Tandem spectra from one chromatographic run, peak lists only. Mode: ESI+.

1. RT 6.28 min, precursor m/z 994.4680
idx;peak_mz;Rel. Int.
1;233.128;0.45
2;261.122;0.80
3;359.120;0.25
4;376.191;1.00
5;377.189;0.33
6;489.286;0.26
7;506.189;0.37
8;591.268;0.20
9;619.272;0.65
10;620.272;0.31

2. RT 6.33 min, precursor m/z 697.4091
idx;peak_mz;Rel. Int.
1;133.086;0.11
2;177.110;0.30
3;221.138;0.09
4;225.152;0.15
5;229.148;0.26
6;245.097;0.10
7;245.119;0.10
8;473.270;1.00
9;474.277;0.31
10;697.402;0.14

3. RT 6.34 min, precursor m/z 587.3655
idx;peak_mz;Rel. Int.
1;133.086;0.77
2;177.115;0.35
3;229.153;0.38
4;236.139;0.69
5;255.122;0.37
6;263.144;0.24
7;304.149;0.35
8;326.210;1.00
9;327.211;0.23
10;360.172;0.36

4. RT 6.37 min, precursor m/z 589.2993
idx;peak_mz;Rel. Int.
1;133.088;0.33
2;177.113;0.24
3;219.112;0.24
4;229.162;0.39
5;236.140;0.81
6;304.166;0.43
7;326.202;1.00
8;327.201;0.23
9;360.173;0.19
10;587.351;0.17

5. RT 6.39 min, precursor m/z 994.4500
idx;peak_mz;Rel. Int.
1;233.113;0.45
2;261.109;0.68
3;261.155;0.48
4;376.161;1.00
5;376.183;0.90
6;376.220;0.46
7;376.266;0.46
8;506.137;0.41
9;619.244;0.52
10;619.284;0.72

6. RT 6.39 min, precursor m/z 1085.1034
idx;peak_mz;Rel. Int.
1;344.184;1.00
2;345.184;0.16
3;472.245;0.09
4;583.330;0.23
5;584.328;0.10
6;638.367;0.10
7;639.345;0.09
8;849.462;0.09
9;926.489;0.33
10;927.473;0.16

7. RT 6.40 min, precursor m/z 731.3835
idx;peak_mz;Rel. Int.
1;229.153;0.86
2;230.108;0.19
3;245.112;1.00
4;267.128;0.18
5;344.180;0.24
6;406.195;0.43
7;437.200;0.41
8;440.244;0.19
9;536.265;0.35
10;583.327;0.33

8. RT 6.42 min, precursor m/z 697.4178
idx;peak_mz;Rel. Int.
1;120.078;0.07
2;197.157;0.12
3;217.129;0.11
4;225.157;0.13
5;245.123;0.10
6;279.162;0.08
7;360.190;0.07
8;376.216;0.22
9;473.270;1.00
10;474.274;0.23

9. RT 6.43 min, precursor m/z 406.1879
idx;peak_mz;Rel. Int.
1;210.062;0.07
2;237.112;0.10
3;307.115;1.00
4;308.118;0.15
5;309.118;0.03

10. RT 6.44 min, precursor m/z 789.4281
idx;peak_mz;Rel. Int.
1;307.044;0.05
2;307.097;0.12
3;307.207;0.07
4;406.190;1.00
5;406.299;0.42
6;407.133;0.13
7;407.195;0.22
8;407.310;0.12
9;408.112;0.03
10;408.204;0.04

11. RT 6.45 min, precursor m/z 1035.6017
idx;peak_mz;Rel. Int.
1;245.098;0.95
2;245.131;1.00
3;583.301;0.36
4;583.361;0.40
5;584.275;0.16
6;638.308;0.16
7;827.423;0.57
8;828.410;0.17
9;828.472;0.18
10;1032.620;0.17

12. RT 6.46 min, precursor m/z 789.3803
idx;peak_mz;Rel. Int.
1;133.071;0.08
2;229.200;0.09
3;307.126;0.14
4;406.162;0.99
5;406.198;1.00
6;407.165;0.29
7;407.206;0.29
8;407.247;0.16
9;407.284;0.15
10;428.204;0.10

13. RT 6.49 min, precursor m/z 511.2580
idx;peak_mz;Rel. Int.
1;130.058;0.12
2;130.076;0.10
3;227.117;1.00
4;228.116;0.13
5;228.164;0.07
6;229.147;0.12
7;255.120;0.81
8;256.129;0.13
9;283.083;0.11
10;283.111;0.16

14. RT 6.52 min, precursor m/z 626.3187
idx;peak_mz;Rel. Int.
1;183.143;0.60
2;206.056;0.26
3;211.141;0.64
4;273.128;0.89
5;274.118;0.16
6;301.113;0.63
7;326.217;0.17
8;398.182;0.32
9;623.016;1.00
10;624.008;0.38

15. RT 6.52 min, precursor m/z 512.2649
idx;peak_mz;Rel. Int.
1;167.094;0.30
2;177.119;0.13
3;195.113;0.13
4;227.123;1.00
5;228.127;0.25
6;255.048;0.13
7;255.121;0.84
8;256.135;0.31
9;283.099;0.21
10;283.154;0.26

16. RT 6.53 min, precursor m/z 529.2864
idx;peak_mz;Rel. Int.
1;133.085;0.32
2;177.103;0.23
3;177.123;0.17
4;221.138;0.14
5;227.114;0.44
6;229.159;0.32
7;255.110;1.00
8;256.124;0.23
9;283.110;0.29
10;284.101;0.12

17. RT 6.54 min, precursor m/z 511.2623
idx;peak_mz;Rel. Int.
1;130.065;0.12
2;133.087;0.25
3;167.085;0.37
4;195.075;0.22
5;227.120;1.00
6;228.124;0.23
7;245.116;0.13
8;255.115;0.65
9;256.118;0.12
10;283.114;0.14

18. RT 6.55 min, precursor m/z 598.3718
idx;peak_mz;Rel. Int.
1;133.085;1.00
2;147.102;0.21
3;168.108;0.13
4;173.116;0.13
5;177.114;0.77
6;191.125;0.15
7;199.093;0.12
8;217.127;0.17
9;221.136;0.14
10;235.154;0.14

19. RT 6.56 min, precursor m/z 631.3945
idx;peak_mz;Rel. Int.
1;101.057;0.14
2;124.081;0.17
3;129.090;0.23
4;133.085;1.00
5;147.103;0.22
6;175.109;0.15
7;177.108;0.46
8;191.121;0.17
9;217.131;0.14
10;235.155;0.16

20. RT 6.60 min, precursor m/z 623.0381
idx;peak_mz;Rel. Int.
1;393.955;0.24
2;413.952;0.18
3;455.968;0.19
4;475.956;0.22
5;475.972;0.23
6;477.961;0.50
7;478.032;0.16
8;539.978;1.00
9;540.110;0.23
10;557.996;0.37

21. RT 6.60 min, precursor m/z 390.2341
idx;peak_mz;Rel. Int.
1;120.077;0.19
2;132.084;0.44
3;174.119;0.13
4;188.144;1.00
5;189.140;0.15
6;231.120;0.10
7;231.152;0.18
8;245.174;0.17
9;277.125;0.24
10;277.165;0.33

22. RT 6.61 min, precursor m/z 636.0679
idx;peak_mz;Rel. Int.
1;133.082;1.00
2;147.098;0.16
3;173.113;0.20
4;175.097;0.15
5;177.113;0.80
6;191.124;0.21
7;230.112;0.15
8;235.151;0.17
9;239.152;0.16
10;597.341;0.15

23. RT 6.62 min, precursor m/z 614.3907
idx;peak_mz;Rel. Int.
1;102.067;0.26
2;129.089;0.16
3;131.072;0.18
4;133.083;1.00
5;147.100;0.20
6;173.089;0.20
7;177.109;0.56
8;191.124;0.26
9;195.119;0.16
10;230.108;0.20

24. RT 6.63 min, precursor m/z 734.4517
idx;peak_mz;Rel. Int.
1;133.095;0.23
2;154.125;0.27
3;182.102;0.13
4;182.117;0.17
5;244.136;1.00
6;245.138;0.15
7;295.200;0.43
8;440.263;0.21
9;491.327;0.42
10;492.312;0.17

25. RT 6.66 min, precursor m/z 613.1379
idx;peak_mz;Rel. Int.
1;129.093;0.13
2;131.075;0.11
3;133.087;1.00
4;146.102;0.12
5;173.097;0.12
6;177.114;0.59
7;191.130;0.19
8;199.095;0.12
9;221.139;0.12
10;229.157;0.12

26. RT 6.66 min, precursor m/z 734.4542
idx;peak_mz;Rel. Int.
1;133.084;0.60
2;154.120;0.25
3;177.113;0.96
4;191.127;0.25
5;235.155;0.22
6;244.127;1.00
7;295.193;0.47
8;440.222;0.27
9;440.255;0.31
10;491.322;0.41

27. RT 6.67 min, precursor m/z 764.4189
idx;peak_mz;Rel. Int.
1;133.089;1.00
2;173.101;0.34
3;176.037;0.40
4;177.112;0.92
5;180.102;0.26
6;191.124;0.30
7;229.152;0.27
8;235.151;0.25
9;244.129;0.25
10;247.075;0.22

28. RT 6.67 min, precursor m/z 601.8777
idx;peak_mz;Rel. Int.
1;133.086;1.00
2;134.088;0.16
3;146.096;0.27
4;147.102;0.21
5;173.098;0.15
6;173.122;0.16
7;177.113;0.66
8;191.129;0.26
9;199.092;0.14
10;221.142;0.13

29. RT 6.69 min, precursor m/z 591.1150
idx;peak_mz;Rel. Int.
1;124.082;0.15
2;133.086;1.00
3;146.091;0.17
4;147.099;0.15
5;177.112;0.54
6;178.116;0.16
7;191.127;0.15
8;199.096;0.17
9;221.135;0.20
10;304.145;0.20

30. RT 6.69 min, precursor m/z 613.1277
idx;peak_mz;Rel. Int.
1;102.073;0.13
2;129.091;0.14
3;133.085;1.00
4;173.093;0.14
5;175.117;0.19
6;177.113;0.43
7;180.106;0.16
8;191.130;0.25
9;221.135;0.19
10;421.240;0.14

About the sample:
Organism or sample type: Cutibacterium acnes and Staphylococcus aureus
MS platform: maXis
Run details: material: culture XAD16 extract; medium: BHI with XAD16; extract: methanol-water (4:1); strain: KPA171202 and JE2; setting: anaerobic; method: C18 reversed phase, maXis Q-TOF, ESI positive; treatment: coculture
Title: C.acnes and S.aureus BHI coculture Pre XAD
